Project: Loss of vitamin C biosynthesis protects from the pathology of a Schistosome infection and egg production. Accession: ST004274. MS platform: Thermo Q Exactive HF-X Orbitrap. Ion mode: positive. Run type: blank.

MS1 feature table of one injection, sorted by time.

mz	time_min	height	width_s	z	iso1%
208.169	12.45	1.7e5	30	-	-
313.175	12.45	9.2e4	10	-	-
258.021	12.45	4.9e4	14	-	-
516.301	12.45	4.1e4	9	-	-
168.122	12.45	3.9e4	8	-	-
472.275	12.45	3.8e4	10	-	-
142.097	12.47	6.6e4	78	-	-
168.068	12.47	6.4e4	12	-	-
634.450	12.47	5.0e4	9	-	-
88.060	12.47	4.0e4	52	-	-
308.184	12.47	3.5e4	14	-	-
175.112	12.49	2.4e5	16	-	-
213.159	12.49	1.6e5	46	-	-
372.100	12.49	1.5e5	25	-	-
205.047	12.49	4.5e4	23	-	-
300.469	12.51	6.6e4	65	-	-
476.305	12.51	5.1e4	21	-	-
178.986	12.51	5.1e4	17	-	-
604.351	12.51	4.8e4	21	-	-
297.959	12.51	3.6e4	10	-	-
175.161	12.53	3.7e5	25	-	-
175.106	12.53	1.6e5	18	-	-
140.002	12.53	1.2e5	20	-	-
118.089	12.53	9.3e4	12	-	-
391.283	12.53	9.1e4	41	-	-
213.074	12.53	8.1e4	22	-	-
170.117	12.53	8.0e4	14	-	-
503.376	12.53	6.7e4	22	-	-
175.114	12.55	5.9e5	15	-	-
175.075	12.55	3.9e5	10	-	-
175.131	12.55	1.2e5	9	-	-
699.253	12.55	1.2e5	31	-	-
145.008	12.55	8.4e4	23	-	-
496.302	12.55	5.6e4	13	-	-
77.840	12.55	4.3e4	10	-	-
160.075	12.55	4.2e4	24	-	-
74.085	12.55	4.0e4	103	-	-
197.100	12.57	3.3e5	21	-	-
175.126	12.57	2.3e5	6	-	-
111.091	12.57	1.6e5	17	-	-
